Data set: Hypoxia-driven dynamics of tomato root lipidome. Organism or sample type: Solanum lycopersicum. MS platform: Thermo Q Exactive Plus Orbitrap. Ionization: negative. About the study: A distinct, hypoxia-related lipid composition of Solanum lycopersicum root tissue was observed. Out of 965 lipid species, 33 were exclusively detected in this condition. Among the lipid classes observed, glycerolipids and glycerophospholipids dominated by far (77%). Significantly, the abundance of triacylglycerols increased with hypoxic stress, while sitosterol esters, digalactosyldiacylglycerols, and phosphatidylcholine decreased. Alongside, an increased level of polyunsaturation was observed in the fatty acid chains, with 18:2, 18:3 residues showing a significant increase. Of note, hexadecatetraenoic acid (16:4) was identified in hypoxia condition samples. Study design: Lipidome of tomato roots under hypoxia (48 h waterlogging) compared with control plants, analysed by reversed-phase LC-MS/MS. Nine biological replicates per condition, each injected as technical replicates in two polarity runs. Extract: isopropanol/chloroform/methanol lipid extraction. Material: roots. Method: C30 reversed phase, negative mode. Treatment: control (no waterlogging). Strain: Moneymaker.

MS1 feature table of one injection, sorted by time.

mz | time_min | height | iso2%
101.9401 | 16.13 | 1.4e5 | -
274.8960 | 16.13 | 1.3e5 | -
158.9088 | 16.13 | 1.3e5 | -
335.8563 | 16.13 | 1.2e5 | -
144.9164 | 16.13 | 7.9e4 | -
228.8536 | 16.13 | 6.5e4 | -
113.0229 | 16.16 | 2.7e5 | -
128.9274 | 16.16 | 2.0e5 | -
160.8917 | 16.16 | 1.3e5 | -
159.0397 | 16.16 | 1.2e5 | -
116.9238 | 16.16 | 1.2e5 | -
338.8578 | 16.16 | 1.1e5 | -
332.8553 | 16.16 | 8.5e4 | -
246.8237 | 16.16 | 6.3e4 | -
792.5769 | 16.19 | 1.5e5 | -
112.9883 | 16.21 | 2.0e5 | -
112.9454 | 16.21 | 1.9e5 | -
112.9803 | 16.21 | 1.7e5 | -
754.5400 | 16.21 | 7.7e4 | -
629.5006 | 16.21 | 6.3e4 | -
814.5608 | 16.29 | 1.8e5 | 18
551.1991 | 16.29 | 1.3e5 | -
584.5265 | 16.29 | 6.3e4 | -
112.9968 | 16.29 | 5.6e4 | -
856.6083 | 16.32 | 2.8e5 | 18
597.1892 | 16.32 | 2.0e5 | -
521.4366 | 16.35 | 2.5e5 | -
813.5743 | 16.38 | 2.7e5 | -
989.6426 | 16.38 | 2.0e5 | 21
581.5270 | 16.38 | 1.3e5 | -
695.5042 | 16.38 | 6.9e4 | -
113.9876 | 16.40 | 6.3e5 | -
112.9448 | 16.43 | 2.0e5 | -
115.9141 | 16.43 | 9.2e4 | -
719.5144 | 16.45 | 3.5e5 | 15
178.9768 | 16.45 | 6.0e4 | -
742.5400 | 16.48 | 2.8e5 | 19
593.4953 | 16.48 | 6.7e4 | -
599.4256 | 16.51 | 1.5e5 | -
158.9085 | 16.51 | 1.3e5 | -
977.6421 | 16.51 | 1.1e5 | -
839.5897 | 16.51 | 6.7e4 | -
159.9817 | 16.51 | 6.7e4 | -
158.9682 | 16.53 | 1.7e5 | -
705.5135 | 16.53 | 6.9e4 | -
144.8669 | 16.53 | 5.9e4 | -
116.8869 | 16.56 | 7.8e4 | -
201.8585 | 16.59 | 4.2e5 | -
260.8991 | 16.59 | 2.0e5 | -
158.9813 | 16.59 | 1.5e5 | -
340.8597 | 16.59 | 9.5e4 | -
159.9818 | 16.59 | 6.6e4 | -
341.8575 | 16.61 | 2.5e5 | -
134.9207 | 16.61 | 2.4e5 | -
198.8639 | 16.61 | 2.0e5 | -
274.8960 | 16.61 | 2.0e5 | -
158.9808 | 16.61 | 1.1e5 | -
779.6049 | 16.61 | 7.5e4 | -
844.6079 | 16.67 | 2.3e5 | 13
158.9681 | 16.67 | 1.7e5 | -
115.9151 | 16.67 | 1.5e5 | -
116.9238 | 16.67 | 1.1e5 | -
248.9604 | 16.67 | 8.7e4 | -
144.9162 | 16.69 | 7.7e4 | -
814.6055 | 16.69 | 7.4e4 | -
840.6121 | 16.69 | 7.0e4 | -
112.9451 | 16.72 | 2.1e5 | -
749.5344 | 16.72 | 1.6e5 | -
115.8789 | 16.72 | 1.6e5 | -
158.9097 | 16.72 | 1.3e5 | -
116.8858 | 16.72 | 9.9e4 | -
115.9227 | 16.75 | 1.4e5 | -
115.9405 | 16.75 | 1.1e5 | -
116.9310 | 16.75 | 9.2e4 | -
841.6159 | 16.75 | 6.1e4 | -
159.0403 | 16.77 | 1.4e5 | -
112.9882 | 16.80 | 2.1e5 | -
176.9125 | 16.80 | 1.2e5 | -
112.9977 | 16.83 | 7.7e4 | -
629.1272 | 16.85 | 8.2e4 | -
738.5077 | 16.88 | 1.7e5 | -
127.0388 | 16.88 | 7.8e4 | -
644.1808 | 16.91 | 1.7e5 | -
768.5556 | 16.93 | 3.7e5 | 12
930.6601 | 16.93 | 2.3e5 | 26
521.3405 | 16.93 | 1.2e5 | -
712.4926 | 16.93 | 8.6e4 | -
529.4263 | 16.93 | 6.0e4 | -
100.9246 | 16.96 | 5.0e5 | -
130.9278 | 16.96 | 3.4e5 | -
113.0236 | 16.99 | 2.5e5 | -
112.9883 | 16.99 | 1.8e5 | -
115.9604 | 16.99 | 1.6e5 | -
116.9686 | 16.99 | 1.0e5 | -
112.9976 | 16.99 | 7.1e4 | -
513.3885 | 17.01 | 1.0e5 | -
204.8821 | 17.01 | 5.8e4 | -
113.9876 | 17.04 | 6.4e5 | -
730.5399 | 17.04 | 5.1e5 | 13
134.9207 | 17.04 | 2.6e5 | -
115.9153 | 17.04 | 1.8e5 | -
703.4522 | 17.04 | 7.3e4 | -
113.0230 | 17.07 | 2.7e5 | -
158.9679 | 17.07 | 1.8e5 | -
116.9674 | 17.07 | 9.7e4 | -
144.9162 | 17.07 | 9.3e4 | -
115.9250 | 17.07 | 8.5e4 | -
873.6343 | 17.09 | 4.5e5 | 27
919.6395 | 17.09 | 2.1e5 | 29
417.8761 | 17.09 | 1.9e5 | -
844.6081 | 17.09 | 1.7e5 | -
116.9231 | 17.12 | 1.0e5 | -
987.6272 | 17.12 | 9.9e4 | -
260.9052 | 17.12 | 5.6e4 | -
127.0388 | 17.15 | 8.8e4 | -
115.9592 | 17.20 | 1.5e5 | -
160.9345 | 17.20 | 1.3e5 | -
144.9778 | 17.20 | 8.1e4 | -
158.8922 | 17.20 | 7.9e4 | -
832.6080 | 17.22 | 2.7e5 | 18
856.6076 | 17.22 | 1.3e5 | 25
112.9803 | 17.25 | 2.2e5 | -
115.9155 | 17.25 | 2.0e5 | -
801.5735 | 17.25 | 1.6e5 | -
144.9163 | 17.25 | 9.2e4 | -
119.9308 | 17.25 | 6.4e4 | -
197.8560 | 17.28 | 7.1e4 | -
794.5707 | 17.28 | 5.9e4 | -
158.9098 | 17.30 | 1.3e5 | -
144.8655 | 17.30 | 8.7e4 | -
112.9976 | 17.36 | 7.8e4 | -
199.8505 | 17.39 | 5.7e5 | -
128.9273 | 17.39 | 2.7e5 | -
146.9266 | 17.39 | 1.8e5 | -
115.9153 | 17.39 | 1.7e5 | -
814.5615 | 17.39 | 1.4e5 | -
304.8988 | 17.39 | 1.1e5 | -
244.8487 | 17.39 | 1.0e5 | -
130.9278 | 17.41 | 4.5e5 | -
115.9248 | 17.41 | 1.4e5 | -
115.9152 | 17.44 | 1.7e5 | -
243.8241 | 17.44 | 6.7e4 | -
100.9246 | 17.46 | 5.8e5 | -
112.9804 | 17.46 | 1.8e5 | -
158.9683 | 17.46 | 1.7e5 | -
112.9880 | 17.46 | 1.6e5 | -
159.0385 | 17.46 | 1.3e5 | -
827.5905 | 17.46 | 1.3e5 | -
157.9834 | 17.46 | 6.8e4 | -
112.9975 | 17.46 | 6.4e4 | -
743.4836 | 17.49 | 3.2e5 | 19
113.0236 | 17.49 | 2.7e5 | -
116.9238 | 17.49 | 1.3e5 | -
789.4889 | 17.49 | 9.9e4 | -
854.6287 | 17.52 | 1.1e5 | -
119.9334 | 17.52 | 7.7e4 | -
100.9447 | 17.54 | 6.8e4 | -
115.9236 | 17.57 | 1.8e5 | -
115.9159 | 17.60 | 1.4e5 | -
116.9237 | 17.60 | 1.4e5 | -
257.9085 | 17.60 | 1.3e5 | -
145.9301 | 17.62 | 5.6e5 | -
303.8987 | 17.62 | 4.5e5 | -
213.9103 | 17.62 | 3.9e5 | -
127.0389 | 17.62 | 9.4e4 | -
335.9124 | 17.62 | 7.1e4 | -
102.9306 | 17.65 | 2.4e5 | -
117.9237 | 17.65 | 2.3e5 | -
119.9231 | 17.65 | 1.6e5 | -
798.5661 | 17.65 | 1.2e5 | -
148.9380 | 17.65 | 1.1e5 | -
401.8810 | 17.65 | 5.8e4 | -
144.9163 | 17.68 | 8.7e4 | -
944.6753 | 17.68 | 6.5e4 | -
756.5551 | 17.70 | 1.6e5 | -
112.9463 | 17.70 | 1.4e5 | -
471.3846 | 17.70 | 1.3e5 | -
158.8922 | 17.70 | 8.5e4 | -
112.9896 | 17.70 | 7.8e4 | -
132.9274 | 17.70 | 6.1e4 | -
115.9600 | 17.73 | 1.7e5 | -
116.9681 | 17.73 | 1.0e5 | -
144.9791 | 17.73 | 8.7e4 | -
193.9309 | 17.73 | 5.7e4 | -
100.9246 | 17.76 | 6.0e5 | -
130.9278 | 17.76 | 4.4e5 | -
113.0230 | 17.76 | 2.5e5 | -
812.5809 | 17.76 | 5.8e4 | -
144.9283 | 17.78 | 9.3e4 | -
112.9971 | 17.78 | 6.1e4 | -
768.5555 | 17.81 | 4.9e5 | 11
146.9207 | 17.83 | 3.2e5 | -
418.8766 | 17.83 | 7.9e4 | -
118.9352 | 17.86 | 2.4e5 | -
158.9681 | 17.86 | 1.6e5 | -
115.9150 | 17.86 | 1.6e5 | -
200.8509 | 17.86 | 1.4e5 | -
115.9159 | 17.86 | 1.3e5 | -
744.5560 | 17.86 | 6.8e4 | -
100.9246 | 17.89 | 6.4e5 | -
